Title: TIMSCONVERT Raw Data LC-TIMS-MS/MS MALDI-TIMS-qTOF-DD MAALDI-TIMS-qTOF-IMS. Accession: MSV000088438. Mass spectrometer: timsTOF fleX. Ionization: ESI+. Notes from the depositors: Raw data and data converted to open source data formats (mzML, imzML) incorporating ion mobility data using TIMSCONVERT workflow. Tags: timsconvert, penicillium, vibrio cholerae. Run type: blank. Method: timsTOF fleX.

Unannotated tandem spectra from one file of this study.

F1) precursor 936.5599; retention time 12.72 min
strong (>30%): 101.0629 105.0719 105.0735 936.5594 936.5690 936.5739
medium (5-30%): 105.0687 109.1045 117.0945 133.0851 133.0906 133.1070 148.0863 149.0996 165.0923 175.0973 198.8656 225.1337 310.2924 455.2411 899.3643 936.5497

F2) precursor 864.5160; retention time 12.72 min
strong (>30%): 105.0703 105.0719 199.1353 864.5159 864.5206
medium (5-30%): 95.0853 105.0687 121.0658 131.0910 133.0870 133.1015 177.1147 200.2430 211.2215 222.1467 335.2082 765.5312 845.4833 848.4911 856.6027 861.6097 864.5252

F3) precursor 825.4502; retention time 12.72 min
strong (>30%): 823.4398 823.4534 825.4454 825.4545
medium (5-30%): 97.0306 155.1079 422.1615 657.4324 688.2098 755.5383 760.4067 768.5335 823.4625 823.5260

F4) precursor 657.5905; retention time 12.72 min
strong (>30%): 97.1038 105.0719 130.1608 591.4999 611.4937 640.5648
medium (5-30%): 131.0855 200.2385 250.0309 401.3522 591.4846 639.5812 639.5892 639.5932 640.4567 640.5927 640.6087 640.7487 655.5011 655.5779 657.5904 657.5945

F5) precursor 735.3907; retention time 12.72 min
strong (>30%): 735.3895 735.3938 735.3981
medium (5-30%): 105.0703 105.0735 106.0770 112.0507 401.2350 411.2199 565.0942 620.4240 634.4680 665.4102 700.4058 735.3853
weak (<5%): 111.0443 335.1851 450.3653 695.3170

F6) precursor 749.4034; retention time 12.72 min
strong (>30%): 749.4045 749.4131
medium (5-30%): 105.0719 121.0658 133.0888 134.0934 137.0631 195.1239 213.1966 298.3481 525.2554 559.2791 708.4755 730.4354 737.4007 737.4093 744.4465 745.4514 746.2197 746.4484 747.5066 747.5282

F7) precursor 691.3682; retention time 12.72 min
strong (>30%): 691.3599 691.3682 691.3724 691.3765
medium (5-30%): 110.0358 119.0486 155.0666 420.2059 421.2366 592.4227 604.2003 612.4437 655.4647 672.4401 688.3673 688.4875 689.3129 689.4167 689.5204
weak (<5%): 377.2103 625.4013 673.4772

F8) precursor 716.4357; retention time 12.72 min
strong (>30%): 105.0703 105.0719 133.0888 716.4348 716.4391 716.4433
medium (5-30%): 101.0597 105.0687 105.0735 107.0526 121.0658 131.0855 133.0870 147.0823 177.1147 193.1248 209.1230 226.1331 631.3512 699.4192 699.4234 716.4264

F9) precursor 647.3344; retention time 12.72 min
strong (>30%): 647.3418
medium (5-30%): 130.0238 177.0516 247.1059 249.8859 263.1676 305.2524 479.1108 481.1988 513.2679 587.3564 647.3337
weak (<5%): 645.3170 645.4655

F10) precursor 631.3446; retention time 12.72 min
strong (>30%): 631.3433 631.3472 631.3512
medium (5-30%): 575.4037 592.0073 629.3555
weak (<5%): 177.1336

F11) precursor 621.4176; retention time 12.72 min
strong (>30%): 121.0658 133.0888 619.4403 621.4163 621.4202
medium (5-30%): 122.0659 133.0870 142.9415 233.1928 263.1496 275.2047 277.2191 349.2721 442.1233 543.3948 603.4081 603.4120 604.4139 605.4206 619.4088 619.4482 621.4123

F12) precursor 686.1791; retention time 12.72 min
strong (>30%): 101.0613 147.0670 222.0878 281.0580 297.0857 297.1047 355.0667 355.0726 355.0786 371.1030 371.1060 374.0679 430.0915 686.1882
medium (5-30%): 147.0689 223.0638 225.0437 299.0910 355.0756 356.0768 459.1606 603.0511

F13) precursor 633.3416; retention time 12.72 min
strong (>30%): 633.3341 633.3420 633.3460
medium (5-30%): 98.0341 100.1088 111.0426 118.9710 137.0983 140.0804 142.0624 142.9453 186.0858 199.0930 321.1897 367.1955 369.2332 428.2157 499.2697 565.3159 633.3381
weak (<5%): 112.0524 564.1480

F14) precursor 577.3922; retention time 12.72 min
strong (>30%): 577.3955 577.3993
medium (5-30%): 121.1040 133.0851 447.2552 559.3838 577.3917
weak (<5%): 201.1340 265.1709 335.1909 371.1670 381.1644 428.2779 493.1307 493.1342 518.2169 559.3912

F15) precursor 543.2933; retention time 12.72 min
strong (>30%): 543.2953
medium (5-30%): 129.1029 142.9415 459.1471
weak (<5%): 119.0865 142.9377 142.9396 146.1180 177.1168 327.2047 328.2088 393.3136 507.3955 525.3967 525.4112 529.3741 541.4625

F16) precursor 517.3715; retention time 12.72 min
strong (>30%): 517.3718 517.3790
medium (5-30%): 118.1227 118.1262 142.9415 267.1768 291.1371 411.2135 412.9008 421.2431 436.3375 443.1606 451.1436 452.1646
weak (<5%): 121.0658 477.1930 483.2844

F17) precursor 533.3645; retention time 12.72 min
strong (>30%): 533.3665 533.3702
medium (5-30%): 531.3466 533.3629
weak (<5%): 122.0711 346.1045 367.1985 368.1894 410.2015 414.2119 417.1341 432.2342 476.2372 489.3655 491.3251 492.1101 515.3645 531.3830 531.3939

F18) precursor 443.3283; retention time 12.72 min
strong (>30%): 299.1675 399.2528 399.2560 443.3336
medium (5-30%): 98.9861 133.0851 142.9415 199.0729 199.0774 199.0885 200.0775 299.1621 299.1648 299.1703 317.1470 399.2465 399.2497 399.2591 400.2512 400.2544 407.2973 427.3039

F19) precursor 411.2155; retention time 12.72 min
strong (>30%): 411.2167 411.2199
medium (5-30%): 118.0678 131.1633 344.2314 371.1639 411.2103 411.2135
weak (<5%): 120.0802 133.0906 142.9396 142.9415 142.9434 165.0821 343.2235 345.2025 371.1578 371.1609 371.1670 371.1700 371.1761 372.1723

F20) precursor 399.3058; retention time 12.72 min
strong (>30%): 399.3096
medium (5-30%): 131.9609 136.1157 271.1538 271.1590 271.1616 340.1652 357.1541 365.3023
weak (<5%): 121.0658 294.2896 356.8048 357.1481 383.2807

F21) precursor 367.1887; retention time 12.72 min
strong (>30%): 142.9302 142.9396 142.9415 143.0001 225.1978 269.2601 367.1864 367.1894 367.1924

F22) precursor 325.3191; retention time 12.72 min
strong (>30%): 97.0648 325.3179 325.3208 325.3236
medium (5-30%): 145.9423 153.1675 309.2994

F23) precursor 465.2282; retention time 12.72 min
strong (>30%): 465.2351
medium (5-30%): 375.9928 397.0928 416.2567 423.9622 463.2433 465.2283
weak (<5%): 461.2761

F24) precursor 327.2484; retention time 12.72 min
strong (>30%): 327.2533
medium (5-30%): 196.2159 264.2736 327.2504
weak (<5%): 221.2267 221.2314 286.2986 291.3583

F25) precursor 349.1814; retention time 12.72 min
strong (>30%): 349.1835 349.1864
medium (5-30%): 349.1805
weak (<5%): 121.0501 156.9476 158.0343 180.0055 188.0309 200.1043 222.9246 223.9498 232.0648 304.9184 317.1188 317.1216 317.1273 333.1456

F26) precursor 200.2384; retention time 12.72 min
strong (>30%): 200.2385 200.2407
medium (5-30%): 116.1456
weak (<5%): 116.1439

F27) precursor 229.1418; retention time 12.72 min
strong (>30%): 229.1444
medium (5-30%): 229.1420
weak (<5%): 107.0722

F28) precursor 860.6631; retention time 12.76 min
strong (>30%): 200.2385 200.2407 200.2430
medium (5-30%): 95.0837 111.1209 117.0586 133.0870 200.2363 201.2438 201.2460 241.2168 285.1366 285.2807 553.4086 860.6637 860.6730
weak (<5%): 407.2654

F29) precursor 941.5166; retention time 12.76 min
strong (>30%): 941.5181 941.5229 941.5278
medium (5-30%): 105.0703 105.0735 141.0547 147.0842 209.1184 225.1290 559.2679 621.5266 773.4919 872.5402 929.4830 936.5642 936.5690 936.5787 936.5836 937.5801 937.5849 938.5190 941.5132

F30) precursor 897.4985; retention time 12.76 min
strong (>30%): 897.4886 897.4933 897.4981 897.5028
medium (5-30%): 105.0703 117.0962 605.0513 760.3152 897.5076
weak (<5%): 536.3597 767.4518

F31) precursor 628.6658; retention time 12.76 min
strong (>30%): 626.6626
medium (5-30%): 534.5934 628.6699
weak (<5%): 297.3363

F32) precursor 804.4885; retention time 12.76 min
strong (>30%): 105.0719 133.0906 804.4819 804.4865 804.4909 804.4954
medium (5-30%): 105.0735 121.0658 133.0870 149.0976 171.1034 177.1168 225.1314 702.2263 719.4030 788.4715 802.4394
weak (<5%): 657.3594 790.2874 802.4438 802.5245

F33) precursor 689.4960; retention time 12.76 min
strong (>30%): 135.0925 617.4989 668.5078 687.4803 689.4914 689.4955 689.4997
medium (5-30%): 95.0884 109.1045 118.9762 125.0927 128.1476 325.2039 341.3057 485.3850 554.3942 581.4504 631.6411 665.5978 666.6052 686.4366 689.5038

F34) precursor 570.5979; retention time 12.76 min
strong (>30%): 570.5959 570.5997
medium (5-30%): 475.7718 570.5921

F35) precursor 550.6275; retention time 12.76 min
strong (>30%): 550.6277 550.6314
medium (5-30%): 550.6351
weak (<5%): 298.3536

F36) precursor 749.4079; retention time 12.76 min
strong (>30%): 744.4508 749.4088 749.4131
medium (5-30%): 105.0719 121.0640 147.0804 155.0725 446.9845 543.3211 584.1132 615.0040 619.1807 650.4656 702.3770 729.4364 742.4601 744.4465 744.4594 745.4557 745.4816 746.4657 749.4175

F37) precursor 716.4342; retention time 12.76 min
strong (>30%): 105.0719 716.4348 716.4391 716.4433
medium (5-30%): 105.0735 105.0768 121.0623 121.0693 133.0888 147.0823 269.1538 549.3640 550.3793 595.3572 699.4192 699.4484 700.4100 700.4142 700.9831 707.5000 714.3975

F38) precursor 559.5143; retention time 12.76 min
strong (>30%): 559.5109 559.5221
medium (5-30%): 98.0967 101.0724 102.1285 117.9493 130.1590 251.2092 371.1670 491.4442
weak (<5%): 450.1942

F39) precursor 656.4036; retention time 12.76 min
strong (>30%): 105.0703 105.0735 121.0675 121.0693 149.0648 531.2410 656.4036 656.4117
medium (5-30%): 105.0752 133.0870 147.0842 209.1230 455.2478 515.2461 589.1156 589.1885 596.3563 619.1100 639.3774 641.3769 654.3202 656.3955

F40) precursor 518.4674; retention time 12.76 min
strong (>30%): 518.4687 518.4723
medium (5-30%): 130.1590 130.1626 211.1871 212.1872 212.1895 245.1201 518.4615 518.4651
weak (<5%): 110.0971 134.0970 136.1065 198.1531 199.1532 211.1825 211.1848 436.1263 453.1699 459.3063 479.1869 480.0971

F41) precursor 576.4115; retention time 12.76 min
strong (>30%): 576.4048 576.4125 576.4163
medium (5-30%): 103.0585 118.0815 121.0693 133.0888 147.0804 147.0823 165.0923 177.1189 277.2191 323.2548 508.1433 515.3322 537.3153 559.3800 559.3838 559.3875 559.3912 560.3859 576.4200

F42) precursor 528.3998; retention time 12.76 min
strong (>30%): 130.1608
medium (5-30%): 101.0676 131.1633
weak (<5%): 526.3896

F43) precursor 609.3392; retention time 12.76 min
strong (>30%): 609.3385 609.3424
medium (5-30%): 609.3463
weak (<5%): 595.3456

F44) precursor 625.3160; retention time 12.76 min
strong (>30%): 625.3144
medium (5-30%): 117.0945 121.0675 233.1735 411.2359 423.1198 455.2444 456.2464 537.1615 623.3125 623.3322
weak (<5%): 417.2471

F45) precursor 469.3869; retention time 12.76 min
strong (>30%): 469.3856 469.3890
medium (5-30%): 149.1362 161.1005 364.3606 369.1967 371.1639 385.1795 427.2287 431.2229 455.3726 469.3822 469.3925
weak (<5%): 433.3980

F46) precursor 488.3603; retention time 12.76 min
strong (>30%): 159.1229 253.1439 265.1632 359.2118 488.3628
medium (5-30%): 121.0675 133.0870 243.1818 277.2165 355.1322 357.1511 366.2755 387.1421 399.2528 407.1315 409.3026 471.3254 471.3323 471.3391 472.3346 488.3593

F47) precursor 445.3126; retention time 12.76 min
strong (>30%): 445.3123 445.3189
medium (5-30%): 311.1253
weak (<5%): 329.1714 378.3436 411.2103

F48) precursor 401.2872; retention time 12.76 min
strong (>30%): 401.2857 401.2920
medium (5-30%): 143.0133 200.0842 300.1660 300.1742 364.2007 401.2888
weak (<5%): 98.9846 103.0713 123.0228 199.0751 201.0802 243.0217 299.1621

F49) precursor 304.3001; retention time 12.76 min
strong (>30%): 304.3006 304.3034
medium (5-30%): 212.2379 212.2425
weak (<5%): 212.2332 212.2355 212.2402

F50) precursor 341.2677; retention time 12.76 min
strong (>30%): 341.2648 341.2677
medium (5-30%): 195.1239 281.1507 341.2707

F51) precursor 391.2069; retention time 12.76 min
strong (>30%): 391.2104
medium (5-30%): 106.0331 245.0781 271.1564 350.0847 391.2072

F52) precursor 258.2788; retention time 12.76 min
strong (>30%): 258.2812
medium (5-30%): 240.2704 240.2851

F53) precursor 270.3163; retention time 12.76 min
strong (>30%): 270.3191
weak (<5%): 186.2238 186.2259

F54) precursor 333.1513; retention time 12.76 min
strong (>30%): 333.1514 333.1543
medium (5-30%): 157.0486 217.1046 286.0606 333.1485
weak (<5%): 96.9248 107.9652 247.1208 249.8735 274.9348

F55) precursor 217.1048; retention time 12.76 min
strong (>30%): 217.1069
medium (5-30%): 217.1046 217.1093
weak (<5%): 216.8276

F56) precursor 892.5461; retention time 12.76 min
strong (>30%): 105.0687 105.0703 105.0719 105.0735 118.9744 131.0873 133.0870 133.0888 177.1168 781.3170 889.6188 892.5435 892.5529
medium (5-30%): 115.0752 131.0747 226.1355 473.1558 779.5159 879.5280 890.5806 892.5482 892.5577

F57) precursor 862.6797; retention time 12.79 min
strong (>30%): 200.2407
medium (5-30%): 200.2385 200.2430 201.2326 201.2415 201.2483 241.2340 660.6169 859.6163
weak (<5%): 860.6544 860.6730

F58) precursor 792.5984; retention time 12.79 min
strong (>30%): 130.1608
medium (5-30%): 128.1440 129.1478
weak (<5%): 131.1670

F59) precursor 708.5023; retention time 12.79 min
strong (>30%): 102.1285 227.2037 490.4008 663.4550 663.4631 664.4526 664.4648 708.4965
medium (5-30%): 297.2137 412.3551 663.0114 663.5527

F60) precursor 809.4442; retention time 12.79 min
strong (>30%): 809.4469
medium (5-30%): 132.9922 214.1137 575.1270
weak (<5%): 642.2456 762.4387 807.2812 807.4160 807.5283

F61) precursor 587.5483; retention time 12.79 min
strong (>30%): 587.5518
medium (5-30%): 130.1626 171.0641 585.4736
weak (<5%): 200.2385

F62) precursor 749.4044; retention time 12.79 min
strong (>30%): 749.4045 749.4088 749.4131
medium (5-30%): 472.2178 543.2953 579.1093 612.3498 747.2604

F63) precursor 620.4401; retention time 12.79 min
strong (>30%): 133.0870 620.4357 620.4397 620.4436 620.4476
medium (5-30%): 95.0868 107.0476 121.0675 124.0767 133.0851 133.0906 165.0963 177.1273 279.1617 434.2670 586.4108 603.4081 603.4160 603.4198 603.4625 604.3945 620.4318
